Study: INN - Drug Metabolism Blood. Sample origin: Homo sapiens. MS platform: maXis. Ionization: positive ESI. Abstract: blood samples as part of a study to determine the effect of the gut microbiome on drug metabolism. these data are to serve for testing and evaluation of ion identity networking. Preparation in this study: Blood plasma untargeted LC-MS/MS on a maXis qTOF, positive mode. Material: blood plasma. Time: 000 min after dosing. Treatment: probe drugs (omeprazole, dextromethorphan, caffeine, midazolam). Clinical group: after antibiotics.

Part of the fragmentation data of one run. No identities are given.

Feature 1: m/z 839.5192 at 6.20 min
strong (>30%): 780.556 781.561
medium (5-30%): 86.097 146.984 184.075 185.078 382.297 394.731 527.337 548.885 597.919 642.569 710.523 721.475 722.484 724.496 782.556 837.539 837.604 837.700 837.733 839.532

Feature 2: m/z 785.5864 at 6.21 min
strong (>30%): 184.074 782.563
medium (5-30%): 781.559 783.569 785.589
weak (<5%): 185.077

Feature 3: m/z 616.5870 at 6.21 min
strong (>30%): 159.985 257.064 272.966 286.931 331.952 351.972 355.842 356.087 477.987 491.324 540.008 559.512 595.330 602.599 613.327 616.583
medium (5-30%): 263.948 307.875 413.974 464.908 612.714 613.411

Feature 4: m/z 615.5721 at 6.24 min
strong (>30%): 615.581
medium (5-30%): 147.124 149.123 223.912 239.122 258.939 281.248 308.889 356.062 360.754 382.941 414.993 433.177 434.149 439.185 442.670 464.170 491.128 537.908 555.669 558.506 612.930

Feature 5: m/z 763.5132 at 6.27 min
strong (>30%): 184.074 760.574
medium (5-30%): 101.073 185.077 186.077 759.570 761.580

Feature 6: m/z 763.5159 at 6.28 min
strong (>30%): 184.074
medium (5-30%): 185.077 186.080 759.575 760.576 761.579
weak (<5%): 101.075

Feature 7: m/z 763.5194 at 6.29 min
strong (>30%): 184.074
medium (5-30%): 101.072 185.075 759.574 760.579
weak (<5%): 761.583

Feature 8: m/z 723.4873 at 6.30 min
strong (>30%): 685.435 686.439
medium (5-30%): 361.278 551.332 607.387 663.448 664.462 687.440
weak (<5%): 552.329 608.398

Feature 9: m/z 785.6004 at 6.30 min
strong (>30%): 184.075
medium (5-30%): 185.078 781.549 782.560 783.569 785.590
weak (<5%): 124.089

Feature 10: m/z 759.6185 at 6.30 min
strong (>30%): 184.074

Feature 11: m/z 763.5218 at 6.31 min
strong (>30%): 184.074
medium (5-30%): 101.072 185.078 186.080 759.572 760.575
weak (<5%): 761.581

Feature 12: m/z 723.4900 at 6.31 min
strong (>30%): 685.435 686.440
medium (5-30%): 551.328 607.390 663.450 664.459
weak (<5%): 495.271 687.446

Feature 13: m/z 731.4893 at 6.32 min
strong (>30%): 184.074 686.440 687.449
medium (5-30%): 164.009 185.078 190.913 217.178 324.931 458.415 503.068 552.216 552.340 561.849 618.501 622.990 663.469 676.424 681.947 685.391 685.431 688.437 728.548

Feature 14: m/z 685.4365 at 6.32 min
strong (>30%): 685.436
weak (<5%): 665.448

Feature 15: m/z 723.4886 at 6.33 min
strong (>30%): 685.434 686.440
medium (5-30%): 495.261 551.329 607.390 663.455 664.452

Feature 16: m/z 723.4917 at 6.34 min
strong (>30%): 685.435 686.441
medium (5-30%): 607.390 663.452 664.456
weak (<5%): 495.269 551.327 687.446

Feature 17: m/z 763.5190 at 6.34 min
strong (>30%): 184.074
medium (5-30%): 101.074 185.078 759.573 760.574 761.579

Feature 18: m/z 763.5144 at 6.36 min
strong (>30%): 101.073 184.075
medium (5-30%): 185.077 186.076 759.574 760.578 761.585

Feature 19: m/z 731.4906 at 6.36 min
strong (>30%): 184.074 686.445 687.441 688.450
medium (5-30%): 185.077 339.287 477.879 493.399 514.704 547.831 587.527 617.273 669.517 669.617 685.432 687.714 692.418 695.057 705.457 727.590 729.577 731.497

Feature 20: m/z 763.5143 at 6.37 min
strong (>30%): 101.073 184.075
medium (5-30%): 185.077 186.082 759.572 760.580 761.583

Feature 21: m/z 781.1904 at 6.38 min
strong (>30%): 184.075 781.184
medium (5-30%): 146.984 355.073 356.071 357.066 371.102 372.101 373.093 445.117 575.502 576.503 597.487 598.484 721.481 722.480
weak (<5%): 124.087 281.050 429.093 431.089 465.245 599.500

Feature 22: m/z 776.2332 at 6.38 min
strong (>30%): 146.982 299.062 355.070 357.065 371.105 372.105 373.094 429.084 430.093 445.116 597.486 721.474
medium (5-30%): 207.037 223.063 281.050 297.077 300.063 503.107 575.500 576.501 598.489 722.478

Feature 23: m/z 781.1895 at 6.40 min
strong (>30%): 184.074 781.185
medium (5-30%): 146.981 185.078 223.063 297.080 357.071 359.028 371.103 372.102 430.090 446.120 447.118 575.507 597.485 598.490 721.486 722.483
weak (<5%): 299.070 300.068 355.067 373.101

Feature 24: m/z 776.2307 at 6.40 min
strong (>30%): 146.983 299.062 355.069 356.067 371.104 445.120 721.479
medium (5-30%): 167.056 281.047 297.082 300.067 301.061 341.017 359.027 372.101 373.096 429.089 446.126 503.114 519.134 575.504 597.478

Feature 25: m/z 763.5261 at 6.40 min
strong (>30%): 184.074
medium (5-30%): 101.073 185.077 186.077 759.577 760.572 761.578

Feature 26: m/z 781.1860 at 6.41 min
strong (>30%): 184.074 597.483 781.186
medium (5-30%): 146.981 355.067 356.071 371.102 372.100 373.099 431.086 505.113 575.503 576.515 598.490 721.477 722.490
weak (<5%): 167.057 301.061 357.067

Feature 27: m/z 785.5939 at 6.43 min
strong (>30%): 184.073
medium (5-30%): 86.097 722.474 781.557 782.566 783.181 783.570 785.584
weak (<5%): 146.981 185.076

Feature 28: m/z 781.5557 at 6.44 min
strong (>30%): 184.074 721.479 781.555
medium (5-30%): 146.982 575.503 597.485 598.484 722.477
weak (<5%): 185.077

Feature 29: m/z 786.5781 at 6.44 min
strong (>30%): 184.074 784.585
medium (5-30%): 124.087 782.567 783.179 783.576
weak (<5%): 185.077

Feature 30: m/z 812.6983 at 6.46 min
strong (>30%): 184.075 809.588
medium (5-30%): 185.078 264.271 282.279 339.155 632.633 755.512 794.670 795.679 806.595 808.579 809.542 810.595
weak (<5%): 146.914 149.072 325.004 326.892 344.832 528.184 626.417 754.938

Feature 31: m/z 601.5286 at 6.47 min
strong (>30%): 601.532
medium (5-30%): 80.949 98.039 116.067 151.109 158.964 190.893 196.099 198.865 244.848 256.822 272.070 311.323 332.971 343.772 409.733 429.798 505.318 506.084 557.491 562.979 563.119

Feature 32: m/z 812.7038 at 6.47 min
strong (>30%): 184.075 264.268 809.578
medium (5-30%): 109.102 185.077 252.264 265.274 344.217 348.069 377.118 382.792 586.881 627.787 632.625 643.521 726.583 763.306 794.686 795.694 796.699 808.578 809.491

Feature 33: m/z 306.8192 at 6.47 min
strong (>30%): 305.154
medium (5-30%): 80.950 82.934 90.976 98.900 107.968 119.086 138.912 167.994 169.049 263.164 281.891 282.909 305.255

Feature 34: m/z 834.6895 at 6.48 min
strong (>30%): 184.077 387.875 780.541 830.576 831.566 832.549
medium (5-30%): 96.925 303.704 316.920 402.823 435.282 437.199 463.337 506.371 597.499 610.273 620.991 647.492 648.522 781.504 830.530 832.183

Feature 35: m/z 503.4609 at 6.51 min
strong (>30%): 503.460
medium (5-30%): 80.952 196.873 200.955 221.112 235.208 294.994 299.057 334.755 348.951 362.906 387.984 401.952 412.148 421.432 431.825 436.917 460.150 460.298 500.367 501.309 501.367

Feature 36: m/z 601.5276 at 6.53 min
strong (>30%): 601.534
medium (5-30%): 123.046 177.016 185.019 263.243 268.101 277.877 298.090 333.794 342.784 370.794 414.086 430.694 459.184 487.881 490.807 514.956 533.445 557.058 559.508 599.458 599.504

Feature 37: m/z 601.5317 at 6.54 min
strong (>30%): 601.532
medium (5-30%): 107.968 122.937 133.063 177.987 190.885 195.990 216.921 251.143 264.799 268.999 330.955 351.262 364.091 396.966 474.145 516.370 545.272 560.000 562.540 563.330 567.412

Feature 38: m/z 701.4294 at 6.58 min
strong (>30%): 337.279 701.433
medium (5-30%): 184.075 185.084 196.870 200.954 223.055 259.987 339.288 361.034 393.977 447.345 458.866 470.721 473.274 478.668 495.927 525.427 532.326 615.447 641.202 699.494

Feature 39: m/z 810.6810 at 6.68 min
strong (>30%): 184.075 806.559 808.581
medium (5-30%): 124.999 146.982 264.270 301.036 307.896 310.141 342.868 476.735 630.614 631.630 632.638 633.643 641.519 792.673 792.929 797.682 806.372 807.574 808.497

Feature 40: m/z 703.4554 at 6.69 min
strong (>30%): 703.459
medium (5-30%): 80.936 80.949 184.080 223.067 242.845 267.854 339.297 347.026 364.267 368.992 387.261 401.722 407.199 430.763 488.747 574.873 575.892 644.006 664.882 700.414 701.532

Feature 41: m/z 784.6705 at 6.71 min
strong (>30%): 184.074 781.556 782.566
medium (5-30%): 185.079 252.275 575.506 576.511 597.489 721.483 722.490 766.655 780.553
weak (<5%): 146.990 366.993 389.307 598.509

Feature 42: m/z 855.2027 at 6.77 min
strong (>30%): 855.211
medium (5-30%): 179.071 185.017 276.838 290.833 298.080 298.122 299.056 355.066 356.072 357.059 371.099 372.104 375.090 446.115 447.106 472.986 560.699 773.552 798.517 851.472 852.490

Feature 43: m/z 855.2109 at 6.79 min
strong (>30%): 855.205
medium (5-30%): 355.072 356.076 371.100 372.105 373.102 429.089
weak (<5%): 138.908 224.074 268.994 281.056 300.065 310.788 337.251 355.968 357.074 430.098 504.108 685.436 690.989 794.491 820.199

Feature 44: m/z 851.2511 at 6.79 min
strong (>30%): 223.071 355.067 356.072 371.100 372.101 373.104 780.559
medium (5-30%): 239.098 265.030 267.001 281.052 297.088 299.062 357.069 429.089 430.096 448.121 502.323 503.107 506.114 597.494 782.586

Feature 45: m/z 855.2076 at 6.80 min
strong (>30%): 855.209
medium (5-30%): 223.062 355.074 356.069 357.063 359.024 371.098 373.102 447.099
weak (<5%): 86.098 203.015 224.071 281.054 299.078 301.050 324.993 430.094 431.075 441.290 446.110 794.474 853.233

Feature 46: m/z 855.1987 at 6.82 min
strong (>30%): 855.199
medium (5-30%): 297.084 299.070 355.064 356.071 373.103 424.484 431.060 446.120 671.017 781.538 852.240
weak (<5%): 326.882 341.031 357.077 371.106 372.105 452.010 652.163 671.578 736.407 799.464

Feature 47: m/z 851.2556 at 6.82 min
strong (>30%): 223.062 297.085 355.071 371.101 372.097
medium (5-30%): 181.029 207.033 211.052 240.902 282.069 285.009 299.065 300.059 342.779 356.083 359.033 430.087 721.489 722.475 780.558 781.589 795.547

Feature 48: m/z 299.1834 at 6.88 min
strong (>30%): 299.184
medium (5-30%): 170.018 181.087 194.988 196.122 229.956 253.131 253.179 255.147 274.095 280.234 297.247
weak (<5%): 162.903

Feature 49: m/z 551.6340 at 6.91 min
strong (>30%): 298.346 551.634
medium (5-30%): 90.981 158.957 158.987 237.165 250.904 254.807 260.812 268.848 281.299 299.307 340.928 343.209 384.094 394.995 411.965 431.934 467.270 494.005 511.422 520.213

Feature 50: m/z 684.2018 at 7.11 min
strong (>30%): 341.017 355.072 359.028 429.090 431.087 684.201
medium (5-30%): 207.037 221.086 222.093 225.044 226.045 239.078 239.103 267.003 281.047 299.062 342.023 356.068 357.076 360.035 400.987 430.092

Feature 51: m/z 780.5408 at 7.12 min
strong (>30%): 184.074 780.546
medium (5-30%): 86.098 455.188 491.179 575.507 597.484 598.489 721.478 722.478 777.599
weak (<5%): 146.986 252.962 386.279 387.283 441.239 446.844 494.061 527.778 529.822 539.356 577.507

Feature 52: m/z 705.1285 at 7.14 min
strong (>30%): 705.125
medium (5-30%): 104.973 123.040 138.906 150.930 197.116 222.086 269.042 285.007 300.865 342.050 385.154 430.896 464.800 512.977 569.356 570.378 583.456 591.504 645.375 646.373 703.495

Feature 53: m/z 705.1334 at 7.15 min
strong (>30%): 705.131
medium (5-30%): 109.101 149.037 208.897 265.949 313.937 343.120 358.076 424.820 486.900 502.974 514.846 517.743 519.025 537.864 592.026 607.893 639.045 650.657 658.291 669.847 703.560

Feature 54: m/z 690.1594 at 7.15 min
strong (>30%): 358.062 361.022 430.094 431.088 432.090 687.203 690.168
medium (5-30%): 149.044 207.031 209.025 223.090 287.006 300.058 301.061 342.015 356.074 357.068 359.065 360.025 362.022 686.438 688.200

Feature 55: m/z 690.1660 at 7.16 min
strong (>30%): 431.089 432.089 687.203 688.200 690.167
medium (5-30%): 147.068 239.091 240.094 341.019 344.014 355.070 356.072 358.070 359.026 360.026 361.027 362.029 429.098 430.088 433.084 569.382 686.215

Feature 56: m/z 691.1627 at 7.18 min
strong (>30%): 688.203 689.156 691.155
medium (5-30%): 226.953 266.052 299.050 302.129 342.019 343.011 356.063 360.028 361.037 362.023 398.861 430.057 430.090 431.355 432.095 433.088 434.094 467.153 687.218

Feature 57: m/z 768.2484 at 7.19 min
strong (>30%): 101.074 627.536
medium (5-30%): 80.950 184.076 186.130 190.996 218.928 330.268 342.880 369.060 378.886 425.217 440.982 468.949 478.801 569.392 601.750 628.533 648.066 709.161 714.533 766.593

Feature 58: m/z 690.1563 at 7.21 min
strong (>30%): 343.011 357.068 361.023 430.093 431.088 432.082 687.195 688.205 690.162
medium (5-30%): 167.055 207.033 239.096 240.097 275.945 282.053 301.061 356.068 360.042 363.028 429.087 433.088 686.442

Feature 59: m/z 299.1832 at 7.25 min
strong (>30%): 299.187
medium (5-30%): 80.948 120.001 162.906 184.885 281.054 297.172

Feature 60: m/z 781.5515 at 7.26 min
strong (>30%): 146.983 184.074 597.486 721.478 781.550
medium (5-30%): 123.043 128.952 148.933 158.966 167.981 184.050 204.038 226.948 242.897 256.821 293.173 415.001 464.836 575.496 598.500 601.007 722.480
